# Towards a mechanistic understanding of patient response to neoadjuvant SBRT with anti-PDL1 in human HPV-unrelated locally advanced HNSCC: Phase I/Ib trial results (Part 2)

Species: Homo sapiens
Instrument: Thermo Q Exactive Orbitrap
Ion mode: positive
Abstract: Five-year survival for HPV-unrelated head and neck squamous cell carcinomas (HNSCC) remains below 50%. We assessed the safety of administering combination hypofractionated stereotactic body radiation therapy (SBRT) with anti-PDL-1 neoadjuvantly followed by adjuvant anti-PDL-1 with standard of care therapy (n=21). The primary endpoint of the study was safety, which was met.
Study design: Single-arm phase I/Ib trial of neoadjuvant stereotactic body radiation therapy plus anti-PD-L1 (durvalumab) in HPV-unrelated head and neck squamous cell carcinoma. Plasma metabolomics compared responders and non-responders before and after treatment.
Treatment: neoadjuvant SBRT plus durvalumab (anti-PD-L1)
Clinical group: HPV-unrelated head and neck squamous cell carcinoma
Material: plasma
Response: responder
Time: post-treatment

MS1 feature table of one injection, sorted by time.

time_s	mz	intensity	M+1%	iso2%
93	144.138	8.7e4	-	-
93	174.953	7.2e4	-	-
93	138.986	7.1e4	-	-
93	131.930	6.3e4	-	-
93	199.001	5.6e4	-	-
93	127.123	4.7e4	-	-
93	139.963	4.0e4	-	-
93	139.087	3.7e4	-	-
93	153.127	3.2e4	-	-
93	129.054	2.9e4	-	-
93	213.185	2.8e4	-	-
93	266.086	2.7e4	-	-
93	125.060	2.6e4	-	-
93	252.943	2.6e4	-	-
93	76.076	2.4e4	-	-
93	292.887	2.4e4	-	-
93	250.075	2.2e4	-	-
93	135.117	2.2e4	-	-
93	224.076	2.4e5	-	-
93	86.084	2.2e4	-	-
94	104.107	2.7e5	-	-
94	182.029	2.3e5	-	-
94	252.071	1.9e5	-	-
94	99.044	1.1e5	-	-
94	223.079	3.4e4	-	-
94	101.096	3.1e4	-	-
94	176.128	2.8e4	-	-
94	135.926	2.6e4	-	-
94	81.017	2.2e4	-	-
94	92.071	3.6e4	-	-
94	112.076	2.6e4	-	-
94	290.887	2.3e4	-	-
94	101.011	2.7e4	-	-
94	169.997	2.3e4	-	-
95	155.974	6.2e4	-	-
95	95.085	4.7e4	-	-
95	143.930	7.9e4	-	-
95	85.065	6.7e4	-	-
95	156.981	4.4e4	-	-
95	211.136	3.6e4	-	-
95	223.096	2.7e4	-	-
96	123.117	2.9e4	-	-
96	139.087	2.7e4	-	-
96	70.492	2.7e4	-	-
96	137.964	2.7e4	-	-
96	151.075	2.6e4	-	-
96	165.091	2.4e4	-	-
96	136.925	2.4e4	-	-
96	156.102	2.3e4	-	-
96	114.965	2.1e4	-	-
96	124.039	3.6e4	-	-
96	323.885	3.0e4	-	-
96	157.097	2.5e4	-	-
96	99.092	2.5e4	-	-
96	173.117	2.4e4	-	-
96	85.028	2.3e4	-	-
96	159.102	2.3e4	-	-
97	204.989	3.3e4	-	-
97	195.138	2.9e4	-	-
97	195.962	2.1e4	-	-
97	191.956	2.3e4	-	-
97	110.060	2.1e4	-	-
97	111.044	2.3e4	-	-
98	194.096	5.0e4	-	-
98	162.112	3.0e4	-	-
98	353.044	2.4e4	-	-
98	135.117	2.2e4	-	-
98	290.887	2.0e4	-	-
98	130.086	1.8e5	-	-
98	115.095	2.4e4	-	-
98	193.999	1.9e4	-	-
99	157.994	4.0e4	-	-
99	250.147	2.5e4	-	-
99	170.961	2.1e4	-	-
99	101.011	2.1e4	-	-
100	156.966	4.2e4	-	-
100	193.034	3.5e4	-	-
100	114.966	2.3e4	-	-
100	241.216	2.4e4	-	-
101	147.029	2.8e4	-	-
101	139.050	2.6e4	-	-
101	237.945	2.3e4	-	-
101	134.972	3.4e5	-	-
101	186.956	2.2e5	-	-
101	125.071	1.0e5	-	-
101	290.977	4.3e4	-	-
101	211.169	2.6e4	-	-
101	252.943	2.5e4	-	-
101	198.978	2.4e4	-	-
101	114.971	2.4e4	-	-
101	288.003	2.4e4	-	-
101	69.070	2.2e4	-	-
102	242.982	1.7e5	-	-
102	137.096	3.6e4	-	-
102	493.995	2.5e4	-	-
102	247.166	1.2e5	-	-
102	129.102	9.9e4	-	-
102	222.112	5.3e4	-	-
102	138.980	2.8e4	-	-
102	299.106	2.6e4	-	-
102	128.951	3.4e5	-	-
102	117.959	2.8e5	-	-
102	171.993	2.8e5	-	-
102	151.096	1.8e5	-	-
102	111.984	1.6e5	-	-
102	132.957	1.5e5	-	-
102	100.513	1.5e5	-	-
102	154.967	1.5e5	-	-
102	227.982	7.8e4	-	-
102	122.547	7.7e4	-	-
102	166.097	6.3e4	-	-
102	168.123	4.5e4	-	-
102	101.011	4.4e4	-	-
102	307.889	3.1e4	-	-
103	176.953	3.0e5	-	-
103	349.007	1.7e5	-	-
103	220.118	1.5e5	-	-
103	144.102	1.4e5	-	-
103	166.086	1.0e5	-	-
103	356.009	8.8e4	-	-
103	234.133	5.1e4	-	-
103	197.992	4.4e4	-	-
103	324.883	3.9e4	-	-
103	323.885	3.5e4	-	-
103	229.011	3.4e4	-	-
103	202.996	3.4e4	-	-
103	195.123	3.1e5	-	-
103	354.011	2.6e5	-	-
103	148.953	1.8e5	-	-
103	192.138	1.5e5	-	-
103	100.967	1.2e5	-	-
103	99.014	6.2e4	-	-
103	166.964	6.1e4	-	-
103	155.070	3.2e4	-	-
103	166.004	2.6e4	-	-
103	145.979	2.9e5	-	-
103	191.978	2.4e5	-	-
103	196.097	2.0e5	-	-
103	98.961	1.5e5	-	-
103	126.091	1.4e5	-	-
103	147.977	1.1e5	-	-
103	631.803	9.3e4	-	-
103	659.834	8.7e4	-	-
103	150.951	7.0e4	-	-
103	389.988	5.9e4	-	-
103	150.091	5.5e4	-	-
103	310.021	5.2e4	-	-
103	224.988	5.1e4	-	-
103	148.112	2.9e4	-	-
104	219.043	3.0e5	-	-
104	201.008	3.0e5	-	-
104	150.128	2.7e5	-	-
104	137.987	2.4e5	-	-
104	143.981	2.1e5	-	-
104	89.060	1.7e5	-	-
104	256.175	1.3e5	-	-
104	165.983	1.0e5	-	-
104	166.991	8.8e4	-	-
104	301.140	8.0e4	-	-
104	149.988	7.1e4	-	-
104	112.967	6.7e4	-	-
104	224.128	6.6e4	-	-
104	127.075	6.1e4	-	-
104	155.994	5.9e4	-	-
104	138.480	4.2e4	-	-
104	200.996	4.2e4	-	-
104	233.138	4.0e4	-	-
104	157.086	3.9e4	-	-
104	126.055	3.2e4	-	-
104	307.022	2.9e5	-	-
104	107.070	2.1e5	-	-
104	143.073	2.0e5	-	-
104	283.174	1.7e5	-	-
104	550.098	1.7e5	-	-
104	158.084	1.6e5	-	-
104	169.977	1.5e5	-	-
104	297.991	1.5e5	-	-
104	180.159	1.2e5	-	-
104	296.993	1.2e5	-	-
104	164.136	1.0e5	-	-
104	153.091	8.3e4	-	-
104	168.998	7.9e4	-	-
104	79.498	7.7e4	-	-
104	157.084	6.9e4	-	-
104	117.091	4.6e4	-	-
104	94.065	4.2e4	-	-
104	156.102	4.1e4	-	-
104	173.080	4.0e4	-	-
104	300.201	3.3e5	-	-
104	177.952	2.3e5	-	-
104	242.034	1.7e5	-	-
104	324.216	1.5e5	-	-
104	88.112	1.5e5	-	-
104	136.112	1.2e5	-	-
104	69.045	1.2e5	-	-
104	178.949	1.2e5	-	-
104	397.071	9.5e4	-	-
104	180.990	7.9e4	-	-
104	95.060	7.3e4	-	-
104	229.118	7.0e4	-	-
104	100.957	6.1e4	-	-
104	201.976	5.2e4	-	-
104	166.999	4.7e4	-	-
104	171.959	4.6e4	-	-
104	182.017	4.5e4	-	-
104	133.530	4.4e4	-	-
104	102.066	4.3e4	-	-
104	208.190	4.1e4	-	-
104	152.071	3.7e4	-	-
104	139.112	3.4e4	-	-
104	192.022	3.3e4	-	-
105	158.117	3.3e5	-	-
105	135.101	3.0e5	-	-
105	150.996	1.5e5	-	-
105	125.972	1.1e5	-	-
105	167.107	1.1e5	-	-
105	143.107	1.1e5	-	-
105	334.911	7.7e4	-	-
105	203.994	7.1e4	-	-
105	219.976	6.7e4	-	-
105	125.096	6.3e4	-	-
105	169.086	6.1e4	-	-
105	127.967	5.4e4	-	-
105	331.915	5.4e4	-	-
105	199.999	5.0e4	-	-
105	182.012	4.7e4	-	-
105	119.014	4.5e4	-	-
105	237.020	3.9e4	-	-
105	213.159	3.8e4	-	-
105	130.159	1.7e5	-	-
105	155.154	1.3e5	-	-
105	190.050	1.0e5	-	-
105	125.529	5.6e4	-	-
105	123.080	4.2e4	-	-
106	737.843	3.0e5	-	-
106	663.857	1.7e5	-	-
106	737.395	1.5e5	189	-
106	287.100	2.2e5	-	-
106	130.050	1.6e5	-	-
106	176.143	8.8e4	-	-
107	453.343	3.4e5	-	-
107	197.128	3.2e5	-	-
107	781.049	2.6e5	-	-
107	737.951	1.7e5	-	-
107	739.914	1.5e5	-	-
107	759.721	1.1e5	-	-
107	780.938	2.1e5	-	-
107	851.777	1.8e5	-	-
107	803.307	1.7e5	-	-
107	189.148	1.4e5	-	-
107	966.551	3.2e5	-	-
107	171.138	2.8e5	-	-
107	112.520	2.4e5	-	-
107	959.546	2.2e5	-	-
107	781.103	2.0e5	-	-
107	85.078	1.7e5	-	-
107	878.521	1.6e5	-	-
107	803.192	1.5e5	-	-
107	199.029	1.1e5	-	-
107	851.992	8.5e4	-	-
107	966.440	3.2e5	-	-
107	959.382	2.1e5	-	-
107	966.719	2.1e5	-	-
107	185.165	2.0e5	-	-
108	966.495	2.2e5	-	-
108	213.141	1.7e5	-	-
108	257.167	1.9e5	-	-
108	132.035	1.4e5	-	-
108	337.014	7.5e4	-	-
108	204.105	2.0e5	-	-
108	139.018	1.4e5	-	-
108	93.037	1.1e5	-	-
109	332.243	2.6e5	-	-
109	110.522	1.8e5	-	-
109	211.144	1.7e5	-	-
109	123.040	1.1e5	-	-
109	158.991	1.1e5	-	-
109	73.065	6.2e4	-	-
109	165.091	5.9e4	-	-
109	151.112	5.6e4	-	-
109	195.138	5.3e4	-	-
109	166.999	5.3e4	-	-
109	109.101	5.2e4	-	-
109	112.519	3.2e5	-	-
109	299.148	2.6e5	-	-
109	300.216	1.1e5	-	-
109	165.076	1.1e5	-	-
109	169.122	1.0e5	-	-
109	104.070	6.2e4	-	-
109	334.911	4.1e4	-	-
109	172.133	2.4e5	-	-
109	152.995	1.1e5	-	-
109	135.080	8.0e4	-	-
109	185.154	7.8e4	-	-
109	119.014	7.6e4	-	-
109	99.959	7.5e4	-	-
109	209.201	7.4e4	-	-
109	102.055	7.2e4	-	-
109	142.984	7.0e4	-	-
109	89.008	6.4e4	-	-
109	159.986	6.3e4	-	-
109	100.957	6.1e4	-	-
109	195.020	5.6e4	-	-
109	354.041	5.6e4	-	-
109	348.013	4.1e4	-	-
110	270.040	3.2e5	-	-
110	218.978	3.0e5	-	-
110	91.504	2.7e5	-	-
110	271.165	2.6e5	-	-
110	110.522	2.5e5	-	-
110	464.191	2.5e5	-	-
110	124.087	2.4e5	-	-
110	109.022	2.4e5	-	-
110	94.045	2.4e5	-	-
110	178.990	2.3e5	-	-
110	183.020	2.0e5	-	-
110	228.007	1.8e5	-	-
110	138.995	1.8e5	-	-
110	178.949	1.5e5	-	-
110	271.038	1.3e5	-	-
110	108.023	1.3e5	-	-
110	219.976	1.2e5	-	-
110	186.221	1.1e5	-	-
110	133.033	1.0e5	-	-
110	182.012	1.0e5	-	-
110	166.991	9.9e4	-	-
110	113.071	9.8e4	-	-
110	142.991	9.7e4	-	-
110	86.096	9.7e4	-	-
110	165.983	9.7e4	-	-
110	151.096	9.6e4	-	-
110	103.050	9.0e4	-	-
110	302.019	8.7e4	-	-
110	188.978	8.7e4	-	-
110	185.007	8.6e4	-	-
110	280.162	8.5e4	-	-
110	165.031	8.5e4	-	-
110	177.102	8.0e4	-	-
110	125.972	7.9e4	-	-
110	208.039	7.8e4	-	-
110	190.979	6.6e4	-	-
110	195.123	6.3e4	-	-
110	85.067	5.8e4	-	-
110	354.285	5.4e4	-	-
110	174.953	5.3e4	-	-
110	190.050	4.9e4	-	-
110	196.993	4.7e4	-	-
110	241.179	4.5e4	-	-
110	354.012	4.4e4	-	-
110	269.042	3.3e5	-	-
110	196.017	3.1e5	-	-
110	181.988	2.4e5	-	-
110	213.983	2.4e5	-	-
110	718.279	2.3e5	-	-
110	114.016	1.8e5	-	-
110	200.070	1.7e5	-	-
110	124.956	1.5e5	-	-
110	224.011	1.4e5	-	-
110	160.983	1.4e5	-	-
110	267.042	1.4e5	-	-
110	182.022	1.3e5	-	-
110	251.185	1.0e5	-	-
110	271.237	9.0e4	-	-
110	168.999	8.9e4	-	-
110	175.034	8.7e4	-	-
110	192.022	7.6e4	-	-
110	378.040	7.5e4	-	-
110	125.529	7.5e4	-	-
110	184.017	7.2e4	-	-
110	149.988	7.1e4	-	-
110	227.175	6.7e4	-	-
110	112.967	6.6e4	-	-
110	187.096	6.5e4	-	-
110	69.994	6.4e4	-	-
110	171.959	6.3e4	-	-
110	401.763	5.4e4	-	-
110	391.284	5.1e4	-	-
110	125.096	5.0e4	-	-
110	326.937	4.8e4	-	-
110	116.107	4.8e4	-	-
110	183.988	4.1e4	-	-
110	105.953	3.0e5	-	-
110	209.013	1.3e5	-	-
110	120.025	1.1e5	-	-
110	521.342	7.3e4	-	-
111	91.507	4.6e4	-	-
111	202.216	1.6e5	-	-
111	219.174	1.3e5	-	-
111	122.547	1.1e5	-	-
111	262.237	1.0e5	-	-
111	81.070	1.0e5	-	-
111	358.258	9.4e4	-	-
111	198.149	7.8e4	-	-
111	95.085	5.9e4	-	-
111	136.112	5.5e4	-	-
111	89.507	2.5e5	-	-
111	69.045	1.5e5	-	-
111	229.143	9.4e4	-	-
111	102.066	9.1e4	-	-
111	189.980	8.6e4	-	-
